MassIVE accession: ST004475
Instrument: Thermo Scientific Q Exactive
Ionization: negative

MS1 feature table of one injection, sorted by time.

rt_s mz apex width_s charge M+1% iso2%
459 72.993 1.3e5 18 - - -
459 413.124 4.4e4 8 - - -
459 71.014 2.4e5 19 - - -
459 79.957 1.5e5 26 - - -
459 100.004 9.0e4 40 - - -
459 125.950 3.4e4 20 - - -
459 83.050 3.3e4 8 - - -
459 404.044 3.1e4 17 - - -
459 305.056 2.8e4 15 - - -
460 309.076 5.1e4 15 - - -
460 206.058 3.7e4 10 - - -
461 123.859 4.6e4 4 - - -
461 111.947 4.2e4 24 - - -
462 410.563 6.0e4 9 - - -
463 88.040 1.4e5 28 - - -
463 372.022 5.2e4 28 - - -
463 299.202 3.6e4 100 - - -
464 140.963 3.2e5 8 - - -
464 123.947 4.8e4 5 - - -
464 125.946 3.8e4 5 - - -
465 247.971 5.3e4 21 - - -
465 140.963 2.5e5 2 - - -
465 133.064 2.0e5 4 - - -
466 186.104 1.6e5 543 - - -
466 132.965 1.5e5 10 - - -
467 133.064 1.8e5 6 - - -
467 236.015 4.5e4 16 - - -
467 281.249 3.9e4 111 - - -
468 123.947 6.3e4 5 - - -
468 125.946 5.0e4 5 - - -
470 140.963 3.1e5 5 1 4 -
470 113.989 2.8e4 235 - - -
474 141.071 3.0e5 2 - - -
474 125.945 6.2e4 14 - - -
474 217.108 3.5e4 6 - - -
474 139.077 3.0e4 177 - - -
475 182.044 3.2e4 9 - - -
476 160.062 2.3e5 16 1 10 -
476 140.963 2.1e5 4 - - -
476 141.071 3.0e5 7 1 5 -
477 123.946 8.2e4 14 - - -
479 132.965 6.8e4 4 - - -
479 162.960 4.4e4 51 - - -
479 123.989 3.3e4 176 - - -
480 83.050 4.1e4 5 - - -
481 394.136 2.9e4 10 - - -
481 140.963 3.2e5 9 - - -
482 123.947 8.1e4 5 - - -
482 125.946 6.0e4 5 - - -
484 217.108 3.8e4 9 - - -
484 270.943 5.7e4 55 - - -
486 141.071 1.6e5 4 - - -
486 204.971 1.3e5 86 - - -
486 217.108 4.1e4 2 - - -
487 159.869 6.2e4 50 - - -
488 223.798 2.9e5 47 - - -
488 123.946 9.0e4 12 - - -
488 83.049 5.5e4 28 - - -
488 178.815 4.1e4 42 - - -
489 125.945 7.2e4 34 - - -
489 228.932 3.8e4 34 - - -
490 140.963 3.1e5 3 - - -
490 243.010 7.6e4 555 - - -
490 310.935 3.3e4 54 - - -
490 345.016 3.0e4 48 - - -
490 307.140 2.8e4 113 - - -
491 141.071 2.5e5 4 - - -
491 134.866 2.5e5 64 - - -
491 352.946 3.3e4 37 - - -
492 157.872 1.4e5 54 - - -
492 242.176 8.2e4 142 - - -
492 301.166 3.5e4 80 - - -
493 141.071 3.2e5 6 - - -
493 175.036 5.0e4 7 - - -
493 227.794 3.4e4 41 - - -
494 221.801 2.8e5 50 - - -
494 291.145 5.0e4 86 - - -
494 83.001 4.9e4 14 - - -
494 132.966 4.2e4 17 - - -
494 120.988 2.8e4 22 - - -
495 173.956 3.1e5 57 - - -
495 123.858 9.3e4 18 - - -
495 125.854 7.0e4 18 - - -
495 217.108 4.6e4 10 - - -
496 122.033 1.9e5 141 - - -
496 143.991 1.6e5 90 - - -
497 215.838 3.1e5 116 - - -
497 225.796 1.5e5 48 - - -
497 413.124 8.3e4 5 - - -
497 206.058 7.6e4 5 - - -
497 232.975 2.9e4 80 - - -
498 179.038 1.8e5 21 - - -
498 403.556 1.6e5 6 2 24 -
498 253.086 2.8e4 8 - - -
498 83.050 2.8e4 24 - - -
499 304.115 9.6e4 9 - - -
499 226.802 1.2e5 50 - - -
499 382.551 8.6e4 8 2 26 -
499 156.999 5.4e4 7 - - -
500 277.129 8.8e4 89 - - -
500 245.103 6.0e4 124 - - -
500 116.973 4.3e4 55 - - -
500 123.858 9.2e4 17 - - -
500 231.087 7.7e4 107 - - -
500 125.855 7.0e4 28 - - -
500 83.001 5.6e4 21 - - -
501 217.108 4.4e4 36 - - -
503 217.836 1.4e5 120 - - -
503 179.919 3.5e4 49 - - -
503 245.845 7.6e4 37 - - -
503 182.922 7.0e4 24 - - -
503 118.942 5.5e4 7 - - -
503 122.061 3.7e4 39 - - -
503 176.817 3.4e4 37 - - -
503 203.930 3.2e4 40 - - -
504 178.963 1.1e5 7 - - -
504 157.871 7.9e4 52 - - -
504 83.049 5.3e4 27 - - -
504 216.909 4.8e4 5 - - -
504 138.860 4.8e4 39 - - -
504 260.873 3.7e4 4 - - -
504 97.960 3.5e4 7 - - -
504 249.841 3.3e4 33 - - -
504 276.931 3.0e4 21 - - -
504 247.119 3.0e4 154 - - -
504 240.938 2.8e4 10 - - -
504 322.941 2.8e4 6 - - -
505 224.804 2.6e5 56 - - -
505 136.863 2.6e5 45 - - -
505 98.956 2.0e5 7 - - -
505 122.033 1.9e5 23 - - -
505 200.945 1.8e5 8 - - -
505 282.948 8.1e4 10 - - -
505 98.964 3.6e4 6 - - -
505 172.961 3.5e4 44 - - -
505 238.891 3.4e4 4 - - -
505 84.022 3.0e4 186 - - -
505 235.974 2.7e4 60 - - -
506 156.998 5.5e4 5 - - -
507 247.843 8.4e4 41 - - -
507 136.862 7.4e4 50 - - -
507 148.950 3.4e4 38 - - -
507 228.799 3.6e4 41 - - -
508 189.052 3.7e4 7 - - -
508 159.887 3.3e4 45 - - -
508 140.964 2.9e5 5 - - -
508 110.985 1.2e5 10 - - -
508 238.877 6.6e4 44 - - -
508 328.984 5.4e4 81 - - -
508 156.912 4.2e4 19 - - -
509 236.879 8.4e4 50 - - -
509 184.919 3.0e4 31 - - -
510 106.041 8.4e4 97 - - -
510 123.946 8.2e4 11 - - -
510 182.920 3.6e4 28 - - -
510 180.924 1.9e5 32 - - -
510 105.955 1.2e5 55 - - -
510 283.029 3.2e4 61 - - -
510 387.026 3.1e4 46 - - -
511 154.062 2.0e5 69 1 9 -
511 103.957 2.5e5 52 - - -
514 140.963 3.2e5 10 1 5 -
514 299.006 1.0e5 50 - - -
515 766.108 5.4e4 6 - - -
515 393.542 4.4e4 6 - - -
516 383.052 2.4e5 6 - - -
516 428.059 2.9e4 8 - - -
516 141.070 2.7e5 3 - - -
517 270.003 9.4e4 48 - - -
517 219.563 3.1e4 7 - - -
517 302.534 1.1e5 7 - - -
517 383.548 3.7e4 7 - - -
517 151.026 3.7e4 45 - - -
518 628.056 5.0e4 7 - - -
519 140.964 3.0e5 5 - - -
519 125.946 4.4e4 10 - - -
520 171.006 1.7e5 8 - - -
520 123.947 6.9e4 4 - - -
520 174.016 2.9e4 8 - - -
520 76.012 2.8e4 42 - - -
521 120.987 3.2e4 84 - - -
522 140.963 3.2e5 2 - - -
522 218.006 1.5e5 54 - - -
522 271.999 3.5e4 47 - - -
523 744.105 5.3e4 10 1 33 -
523 684.084 3.8e4 9 - - -
523 124.984 2.8e4 139 - - -
523 217.072 5.2e4 15 - - -
524 540.054 1.7e5 9 1 14 -
524 175.025 4.7e4 13 - - -
525 141.071 3.1e5 7 1 5 -
525 203.056 8.6e4 40 - - -
525 195.906 3.4e4 47 - - -
528 122.033 1.9e5 17 - - -
528 161.936 5.0e4 17 - - -
529 229.012 3.5e4 9 - - -
529 337.001 3.5e4 10 - - -
530 159.939 2.2e5 16 - - -
530 97.931 4.1e4 17 - - -
530 256.996 4.7e4 48 - - -
